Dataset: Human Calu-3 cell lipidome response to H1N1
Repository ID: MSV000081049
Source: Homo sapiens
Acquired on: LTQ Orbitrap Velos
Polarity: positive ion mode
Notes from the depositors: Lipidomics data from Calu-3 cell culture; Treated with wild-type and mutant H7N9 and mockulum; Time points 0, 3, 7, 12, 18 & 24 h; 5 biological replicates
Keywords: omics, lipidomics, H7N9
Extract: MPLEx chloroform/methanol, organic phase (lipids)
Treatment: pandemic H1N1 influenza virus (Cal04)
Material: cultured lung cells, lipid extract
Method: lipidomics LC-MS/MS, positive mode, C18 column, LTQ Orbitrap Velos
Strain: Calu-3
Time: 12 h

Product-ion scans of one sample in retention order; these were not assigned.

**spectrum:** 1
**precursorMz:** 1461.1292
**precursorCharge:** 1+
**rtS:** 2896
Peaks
98.984 | 3 / 104.107 | 2 / 125.000 | 10 / 184.073 | 100 / 185.077 | 10 /
186.077 | 2

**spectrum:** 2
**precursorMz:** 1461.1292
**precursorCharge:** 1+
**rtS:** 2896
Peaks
685.726 | 1 / 686.709 | 2 / 703.661 | 40 / 704.630 | 47 / 705.579 | 8 /
717.726 | 3 / 718.732 | 4 / 756.601 | 57 / 757.603 | 68 / 758.619 | 20 /
770.684 | 7 / 771.681 | 7 / 772.584 | 2 / 887.778 | 1 / 939.658 | 62 /
940.667 | 100 / 941.694 | 29

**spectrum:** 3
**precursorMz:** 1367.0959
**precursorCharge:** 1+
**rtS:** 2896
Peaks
664.528 | 100 / 665.185 | 2 / 678.575 | 8 / 685.530 | 2 / 703.587 | 57 /
717.568 | 5 / 749.715 | 1 / 767.606 | 1 / 788.669 | 1 / 847.572 | 89 /
886.650 | 4 / 1308.131 | 2

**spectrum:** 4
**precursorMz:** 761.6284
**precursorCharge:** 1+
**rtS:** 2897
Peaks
90.866 | 5 / 95.086 | 10 / 106.881 | 7 / 184.073 | 100 / 185.077 | 13 /
200.114 | 5 / 276.076 | 5 / 282.815 | 4 / 294.936 | 5 / 339.012 | 5 /
409.720 | 6 / 561.418 | 5 / 577.519 | 73 / 620.729 | 5 / 678.394 | 5 /
703.560 | 9 / 704.577 | 8 / 727.219 | 5

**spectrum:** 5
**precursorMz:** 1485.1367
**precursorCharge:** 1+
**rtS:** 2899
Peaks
703.588 | 54 / 704.589 | 4 / 717.656 | 3 / 780.603 | 5 / 781.655 | 7 /
782.609 | 77 / 783.291 | 2 / 795.623 | 1 / 796.610 | 9 / 885.769 | 2 /
886.724 | 2 / 906.637 | 1 / 963.611 | 5 / 964.775 | 14 / 965.675 | 100 /
1426.190 | 1

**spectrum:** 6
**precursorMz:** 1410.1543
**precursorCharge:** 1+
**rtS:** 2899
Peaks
98.984 | 1 / 104.107 | 1 / 125.000 | 4 / 184.073 | 100 / 185.077 | 24 /
186.078 | 13 / 187.081 | 1 / 1298.383 | 2

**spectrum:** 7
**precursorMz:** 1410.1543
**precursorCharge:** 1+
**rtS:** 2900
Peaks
367.095 | 1 / 665.683 | 1 / 686.840 | 1 / 687.741 | 3 / 703.655 | 20 /
704.641 | 73 / 705.579 | 100 / 706.579 | 73 / 707.648 | 27 / 718.627 | 6 /
719.692 | 3 / 720.673 | 2 / 721.725 | 1 / 886.629 | 6 / 887.700 | 29 /
888.656 | 72 / 889.675 | 68 / 890.670 | 29 / 1351.146 | 1 / 1392.272 | 1

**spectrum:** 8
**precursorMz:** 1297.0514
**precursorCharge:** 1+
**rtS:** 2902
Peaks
104.107 | 32 / 125.000 | 4 / 184.073 | 100 / 594.485 | 29

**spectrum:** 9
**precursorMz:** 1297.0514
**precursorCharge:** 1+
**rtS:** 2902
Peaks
576.607 | 13 / 594.550 | 100 / 608.716 | 6 / 633.097 | 2 / 642.923 | 1 /
703.630 | 42 / 718.169 | 2 / 777.722 | 37 / 806.923 | 22 / 1062.030 | 1 /
1170.719 | 1

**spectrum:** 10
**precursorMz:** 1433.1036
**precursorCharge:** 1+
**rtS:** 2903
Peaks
668.608 | 1 / 685.598 | 2 / 703.589 | 57 / 717.665 | 4 / 725.774 | 2 /
726.576 | 2 / 727.661 | 5 / 728.587 | 5 / 730.515 | 75 / 731.456 | 1 /
744.550 | 7 / 833.728 | 1 / 854.631 | 2 / 886.735 | 2 / 913.590 | 100 /
1081.637 | 8 / 1173.038 | 3 / 1374.072 | 1

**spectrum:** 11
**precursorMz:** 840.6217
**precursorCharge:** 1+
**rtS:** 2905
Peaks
184.050 | 56 / 263.131 | 7 / 263.803 | 7 / 307.187 | 6 / 309.854 | 11 /
320.026 | 11 / 428.303 | 15 / 504.448 | 19 / 507.487 | 12 / 543.502 | 10 /
546.480 | 8 / 548.243 | 17 / 572.755 | 19 / 585.453 | 8 / 627.645 | 12 /
628.565 | 9 / 630.795 | 16 / 639.540 | 20 / 653.546 | 15 / 655.552 | 100 /
657.558 | 12 / 742.616 | 24 / 753.512 | 7 / 755.193 | 6 / 765.332 | 7 /
766.371 | 24 / 780.471 | 7 / 781.540 | 65 / 782.726 | 10 / 784.346 | 9 /
805.786 | 17 / 808.815 | 8 / 810.832 | 12 / 822.255 | 33 / 822.904 | 35 /
823.826 | 28

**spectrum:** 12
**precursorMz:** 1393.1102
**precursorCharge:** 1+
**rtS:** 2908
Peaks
685.662 | 2 / 688.586 | 1 / 689.719 | 7 / 690.573 | 100 / 691.310 | 3 /
703.610 | 57 / 704.555 | 10 / 705.773 | 1 / 717.775 | 6 / 871.722 | 3 /
872.735 | 6 / 873.688 | 78 / 874.704 | 1 / 886.800 | 4 / 1334.024 | 1 /
1375.147 | 2

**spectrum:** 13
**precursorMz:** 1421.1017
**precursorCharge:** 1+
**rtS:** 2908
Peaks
664.600 | 8 / 665.585 | 3 / 685.713 | 3 / 690.683 | 1 / 703.617 | 64 /
704.715 | 1 / 716.756 | 2 / 717.625 | 6 / 718.573 | 81 / 719.422 | 1 /
732.126 | 1 / 732.760 | 8 / 756.680 | 3 / 757.628 | 2 / 770.925 | 1 /
821.865 | 3 / 842.547 | 2 / 886.726 | 2 / 901.716 | 100 / 902.779 | 2 /
1068.203 | 1 / 1362.060 | 1

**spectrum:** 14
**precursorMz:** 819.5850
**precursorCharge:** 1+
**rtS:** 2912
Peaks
341.391 | 55 / 367.746 | 29 / 476.951 | 17 / 490.264 | 100 / 549.510 | 77 /
678.761 | 72 / 767.142 | 18 / 801.585 | 44

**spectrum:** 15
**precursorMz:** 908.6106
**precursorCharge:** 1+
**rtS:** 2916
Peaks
283.017 | 5 / 328.856 | 6 / 329.854 | 18 / 330.675 | 5 / 333.197 | 4 /
341.957 | 3 / 355.075 | 5 / 388.050 | 11 / 389.087 | 26 / 390.253 | 32 /
431.107 | 3 / 504.269 | 7 / 540.434 | 8 / 604.200 | 7 / 621.388 | 5 /
656.828 | 4 / 725.597 | 13 / 828.794 | 2 / 848.646 | 7 / 849.464 | 100 /
850.450 | 61 / 851.139 | 3 / 852.523 | 19 / 865.197 | 3 / 891.795 | 5

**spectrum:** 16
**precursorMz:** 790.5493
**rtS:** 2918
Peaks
184.022 | 10 / 496.519 | 1 / 520.331 | 1 / 603.771 | 12 / 604.654 | 16 /
605.586 | 100 / 606.252 | 2 / 649.583 | 4 / 692.525 | 19 / 731.665 | 6 /
772.750 | 3 / 773.717 | 5

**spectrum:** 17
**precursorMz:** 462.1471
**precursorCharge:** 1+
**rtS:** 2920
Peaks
260.274 | 35 / 270.316 | 11 / 441.103 | 54 / 444.161 | 100

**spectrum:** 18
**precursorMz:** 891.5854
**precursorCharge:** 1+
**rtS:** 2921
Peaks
184.147 | 5 / 259.187 | 2 / 341.312 | 7 / 369.315 | 3 / 423.210 | 6 /
428.736 | 7 / 462.404 | 14 / 503.224 | 3 / 556.713 | 7 / 608.534 | 6 /
625.437 | 10 / 629.001 | 5 / 629.685 | 23 / 630.947 | 35 / 631.614 | 100 /
648.717 | 5 / 650.478 | 10 / 708.737 | 6 / 722.495 | 3 / 724.554 | 4 /
727.392 | 6 / 731.590 | 6 / 770.642 | 14 / 793.376 | 8 / 815.636 | 16 /
817.633 | 4 / 831.638 | 8 / 833.287 | 13 / 833.964 | 4 / 835.625 | 20 /
836.554 | 4 / 855.636 | 9 / 857.207 | 14 / 868.938 | 20 / 873.633 | 21 /
874.479 | 17

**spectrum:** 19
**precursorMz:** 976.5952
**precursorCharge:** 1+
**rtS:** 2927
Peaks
220.020 | 14 / 262.971 | 10 / 265.008 | 43 / 383.237 | 24 / 457.515 | 18 /
508.508 | 38 / 524.420 | 31 / 530.298 | 15 / 620.683 | 35 / 629.853 | 44 /
679.688 | 31 / 691.677 | 14 / 706.701 | 11 / 711.722 | 30 / 712.513 | 31 /
720.770 | 24 / 735.573 | 23 / 755.776 | 29 / 757.822 | 16 / 777.261 | 39 /
782.719 | 100 / 793.765 | 47 / 804.826 | 17 / 875.776 | 17 / 890.624 | 79 /
894.108 | 45 / 915.769 | 19 / 916.720 | 49 / 917.562 | 82 / 941.551 | 35 /
959.157 | 42 / 959.794 | 45

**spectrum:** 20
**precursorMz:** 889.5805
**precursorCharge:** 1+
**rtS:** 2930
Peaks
184.084 | 4 / 247.306 | 2 / 341.364 | 9 / 345.191 | 13 / 526.444 | 3 /
565.468 | 3 / 605.315 | 3 / 629.617 | 100 / 634.326 | 3 / 689.387 | 2 /
690.475 | 6 / 704.670 | 2 / 727.552 | 1 / 766.502 | 4 / 789.811 | 6 /
791.828 | 3 / 799.522 | 1 / 814.869 | 5 / 847.667 | 7 / 858.139 | 8 /
871.578 | 12

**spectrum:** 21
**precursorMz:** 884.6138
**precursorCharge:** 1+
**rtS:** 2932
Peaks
184.070 | 45 / 252.295 | 12 / 258.129 | 41 / 284.027 | 6 / 289.149 | 23 /
297.157 | 5 / 342.657 | 14 / 464.493 | 13 / 484.339 | 7 / 492.305 | 4 /
504.534 | 11 / 508.651 | 7 / 516.456 | 8 / 519.594 | 5 / 550.281 | 9 /
602.293 | 24 / 603.388 | 18 / 604.393 | 23 / 618.430 | 53 / 627.591 | 42 /
681.872 | 10 / 699.534 | 7 / 700.490 | 6 / 711.245 | 4 / 783.867 | 10 /
785.869 | 8 / 796.662 | 8 / 802.687 | 7 / 828.648 | 29 / 842.695 | 16 /
853.276 | 13 / 865.754 | 45 / 866.816 | 100 / 867.607 | 56

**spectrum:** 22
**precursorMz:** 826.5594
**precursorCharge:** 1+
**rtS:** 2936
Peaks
183.941 | 100 / 225.893 | 29 / 294.279 | 42 / 406.144 | 10 / 459.063 | 28 /
486.409 | 8 / 526.449 | 26 / 528.327 | 11 / 529.663 | 27 / 547.141 | 30 /
643.627 | 35 / 646.710 | 18 / 663.717 | 40 / 708.588 | 53 / 716.425 | 21 /
728.220 | 60 / 739.231 | 12 / 740.073 | 22 / 766.935 | 25 / 770.490 | 76 /
771.466 | 27 / 783.711 | 56 / 784.476 | 41 / 808.776 | 19 / 810.029 | 12

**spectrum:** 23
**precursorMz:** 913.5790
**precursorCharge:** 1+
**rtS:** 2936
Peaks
95.086 | 4 / 126.013 | 3 / 136.917 | 3 / 160.161 | 3 / 161.860 | 3 /
175.145 | 3 / 180.193 | 3 / 184.073 | 56 / 184.200 | 3 / 223.042 | 3 /
225.162 | 3 / 267.140 | 3 / 271.242 | 5 / 274.968 | 3 / 283.019 | 100 /
284.022 | 32 / 285.023 | 18 / 295.242 | 6 / 313.253 | 14 / 341.305 | 28 /
369.278 | 25 / 394.026 | 3 / 418.739 | 3 / 553.467 | 3 / 577.162 | 3 /
631.558 | 25 / 653.545 | 22 / 671.591 | 3 / 746.589 | 3 / 841.493 | 3

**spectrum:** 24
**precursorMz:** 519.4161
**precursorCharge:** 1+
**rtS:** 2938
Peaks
121.154 | 4 / 149.109 | 11 / 264.317 | 100 / 265.314 | 52 / 284.118 | 11 /
460.326 | 13 / 500.206 | 4

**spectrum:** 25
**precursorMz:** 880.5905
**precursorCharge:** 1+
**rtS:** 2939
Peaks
184.061 | 27 / 320.107 | 3 / 339.148 | 3 / 350.307 | 4 / 363.107 | 7 /
372.117 | 4 / 493.387 | 8 / 500.406 | 10 / 502.408 | 38 / 513.782 | 5 /
541.069 | 10 / 543.454 | 15 / 559.284 | 5 / 600.568 | 9 / 602.305 | 11 /
603.584 | 3 / 674.474 | 4 / 685.253 | 7 / 686.622 | 4 / 697.771 | 8 /
708.381 | 10 / 726.487 | 3 / 761.045 | 9 / 792.570 | 10 / 793.539 | 41 /
801.427 | 7 / 809.189 | 9 / 820.577 | 73 / 821.667 | 100 / 822.970 | 12 /
824.756 | 7 / 832.754 | 19 / 836.676 | 9 / 855.254 | 9 / 862.405 | 34 /
865.322 | 5

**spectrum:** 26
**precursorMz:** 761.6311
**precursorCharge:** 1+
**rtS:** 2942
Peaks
184.011 | 100 / 184.992 | 17 / 281.037 | 2 / 282.059 | 1 / 283.130 | 2 /
371.396 | 1 / 397.329 | 1 / 415.780 | 2 / 430.301 | 2 / 441.187 | 1 /
442.429 | 4 / 479.343 | 2 / 502.503 | 1 / 506.242 | 3 / 523.331 | 1 /
575.773 | 7 / 576.512 | 30 / 604.721 | 6 / 620.464 | 2 / 622.012 | 2 /
648.515 | 1 / 663.490 | 14 / 664.569 | 3 / 685.689 | 1 / 702.543 | 4 /
703.685 | 15 / 718.600 | 2 / 725.870 | 2 / 726.566 | 1 / 743.594 | 10 /
744.667 | 3 / 756.634 | 2

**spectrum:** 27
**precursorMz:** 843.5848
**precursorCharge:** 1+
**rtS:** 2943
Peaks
125.000 | 2 / 184.073 | 100 / 185.076 | 2 / 198.092 | 1 / 218.842 | 2 /
222.013 | 7 / 252.268 | 5 / 257.251 | 2 / 264.268 | 43 / 282.279 | 4 /
327.850 | 2 / 343.166 | 4 / 354.132 | 1 / 390.948 | 1 / 399.205 | 2 /
430.005 | 2 / 442.369 | 2 / 465.554 | 1 / 504.514 | 3 / 520.508 | 3 /
564.267 | 2 / 654.888 | 2 / 661.424 | 55 / 747.951 | 1

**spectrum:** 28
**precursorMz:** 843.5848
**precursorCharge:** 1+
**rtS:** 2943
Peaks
184.092 | 22 / 192.997 | 2 / 221.893 | 2 / 264.220 | 34 / 310.052 | 5 /
466.341 | 5 / 475.174 | 3 / 490.653 | 2 / 502.543 | 33 / 503.393 | 2 /
520.541 | 38 / 521.579 | 4 / 549.482 | 10 / 562.232 | 2 / 660.529 | 15 /
661.542 | 100 / 662.438 | 23 / 682.884 | 3 / 713.590 | 7 / 720.553 | 2 /
743.610 | 7 / 759.647 | 9 / 785.555 | 14 / 786.387 | 8 / 790.488 | 6 /
800.717 | 12 / 814.440 | 7 / 816.913 | 4 / 826.812 | 3 / 828.442 | 2

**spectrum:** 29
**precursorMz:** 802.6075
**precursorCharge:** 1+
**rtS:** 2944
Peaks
184.073 | 100 / 186.143 | 5 / 201.233 | 5 / 444.803 | 8 / 454.419 | 9 /
504.444 | 10 / 532.267 | 28 / 534.451 | 15 / 595.263 | 26 / 622.285 | 10 /
624.371 | 14 / 636.804 | 13 / 679.456 | 10 / 704.752 | 13 / 715.563 | 2 /
743.630 | 25 / 764.222 | 7 / 777.158 | 20 / 784.379 | 42 / 785.470 | 24 /
798.807 | 14

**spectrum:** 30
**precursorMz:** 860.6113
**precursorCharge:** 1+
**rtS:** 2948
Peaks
120.966 | 5 / 124.999 | 2 / 136.978 | 2 / 145.983 | 2 / 145.990 | 2 /
184.073 | 100 / 185.077 | 19 / 186.080 | 3 / 198.906 | 2 / 207.998 | 34 /
262.050 | 16 / 273.038 | 2 / 283.016 | 2 / 388.710 | 2 / 459.749 | 2 /
501.800 | 2 / 544.754 | 2 / 643.895 | 2 / 653.542 | 2 / 675.533 | 5 /
814.776 | 2 / 822.559 | 2

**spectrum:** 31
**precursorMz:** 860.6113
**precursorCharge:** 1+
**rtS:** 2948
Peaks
184.117 | 60 / 208.007 | 42 / 237.998 | 9 / 262.064 | 48 / 283.244 | 9 /
312.326 | 8 / 482.329 | 9 / 540.511 | 9 / 576.378 | 15 / 578.611 | 7 /
596.805 | 8 / 603.542 | 14 / 650.359 | 8 / 653.575 | 45 / 674.560 | 14 /
675.615 | 100 / 693.751 | 10 / 698.612 | 8 / 701.693 | 7 / 704.858 | 9 /
716.137 | 8 / 757.894 | 7 / 762.734 | 46 / 772.526 | 7 / 773.573 | 79 /
774.276 | 12 / 778.748 | 13 / 796.693 | 12 / 801.717 | 54 / 818.616 | 7 /
824.677 | 22 / 832.777 | 17 / 834.359 | 14 / 842.335 | 37 / 851.969 | 19 /
854.585 | 7

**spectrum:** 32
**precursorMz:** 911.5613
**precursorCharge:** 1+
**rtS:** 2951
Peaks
264.979 | 1 / 283.011 | 42 / 627.372 | 2 / 629.647 | 20 / 651.587 | 100 /
652.382 | 2 / 669.606 | 5

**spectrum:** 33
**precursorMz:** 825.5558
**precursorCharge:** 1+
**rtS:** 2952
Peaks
95.086 | 2 / 97.101 | 1 / 102.055 | 2 / 109.101 | 2 / 111.117 | 1 /
120.966 | 52 / 121.101 | 1 / 123.117 | 1 / 124.037 | 6 / 135.117 | 1 /
184.073 | 4 / 195.003 | 6 / 222.014 | 100 / 223.017 | 10 / 265.253 | 1 /
305.981 | 3 / 339.289 | 54 / 361.271 | 7 / 367.321 | 54 / 389.303 | 7 /
441.238 | 2 / 459.249 | 36 / 469.269 | 1 / 487.279 | 32 / 603.536 | 1 /
604.538 | 13 / 626.520 | 9

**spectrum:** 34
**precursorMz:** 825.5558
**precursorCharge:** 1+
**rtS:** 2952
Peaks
206.030 | 4 / 221.963 | 31 / 305.856 | 3 / 313.217 | 2 / 361.250 | 2 /
367.415 | 6 / 376.224 | 4 / 388.391 | 6 / 401.192 | 3 / 404.088 | 2 /
405.208 | 3 / 455.221 | 3 / 458.666 | 4 / 459.338 | 46 / 469.404 | 6 /
486.345 | 13 / 487.378 | 100 / 520.247 | 3 / 534.735 | 5 / 541.219 | 9 /
561.405 | 4 / 565.415 | 6 / 604.900 | 7 / 619.555 | 5 / 620.609 | 5 /
640.543 | 9 / 653.514 | 4 / 712.334 | 3 / 723.564 | 2 / 724.657 | 26 /
738.726 | 3 / 742.150 | 8 / 772.132 | 2 / 789.495 | 3 / 807.698 | 24 /
808.571 | 5

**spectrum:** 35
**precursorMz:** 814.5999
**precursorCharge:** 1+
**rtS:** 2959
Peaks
184.018 | 20 / 305.091 | 4 / 394.283 | 8 / 457.318 | 11 / 489.333 | 14 /
532.356 | 17 / 571.229 | 9 / 573.614 | 3 / 623.869 | 4 / 629.720 | 17 /
631.387 | 22 / 673.511 | 16 / 674.593 | 10 / 697.427 | 6 / 716.476 | 100 /
729.357 | 8 / 737.521 | 4 / 740.711 | 21 / 746.516 | 12 / 754.684 | 4 /
755.525 | 4 / 756.415 | 14 / 778.490 | 5 / 786.773 | 8 / 792.354 | 8 /
794.173 | 4 / 796.073 | 4 / 796.835 | 64

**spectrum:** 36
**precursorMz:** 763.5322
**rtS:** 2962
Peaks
163.933 | 2 / 183.984 | 26 / 185.163 | 4 / 241.194 | 2 / 343.187 | 8 /
367.136 | 1 / 399.261 | 1 / 578.663 | 3 / 604.987 | 2 / 617.675 | 1 /
621.476 | 3 / 622.644 | 2 / 626.651 | 6 / 640.599 | 2 / 642.656 | 3 /
650.678 | 2 / 657.056 | 1 / 665.471 | 100 / 666.432 | 5 / 704.746 | 3 /
709.495 | 2 / 719.597 | 1 / 720.472 | 6 / 721.655 | 1 / 728.747 | 2 /
733.481 | 2 / 745.327 | 6

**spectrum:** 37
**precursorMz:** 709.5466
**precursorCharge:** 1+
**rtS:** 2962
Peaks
104.107 | 1 / 125.000 | 6 / 127.004 | 1 / 184.073 | 100 / 185.077 | 37 /
186.078 | 28 / 187.081 | 4

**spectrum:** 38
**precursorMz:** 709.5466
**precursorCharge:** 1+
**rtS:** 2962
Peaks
184.006 | 100 / 185.075 | 52 / 186.029 | 36 / 187.102 | 11 / 396.388 | 1 /
436.241 | 1 / 451.339 | 2 / 453.489 | 2 / 468.442 | 1 / 470.477 | 2 /
529.704 | 1 / 578.000 | 1 / 611.605 | 2 / 651.557 | 4 / 691.519 | 4 /
692.515 | 3 / 701.098 | 1

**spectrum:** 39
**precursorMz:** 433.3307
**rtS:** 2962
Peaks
98.984 | 100 / 100.988 | 1 / 149.023 | 8 / 202.774 | 1 / 208.953 | 17 /
210.950 | 21 / 212.947 | 3 / 320.918 | 3 / 322.919 | 2

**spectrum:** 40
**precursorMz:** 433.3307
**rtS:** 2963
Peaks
323.689 | 31 / 345.991 | 65 / 361.056 | 100 / 388.193 | 17
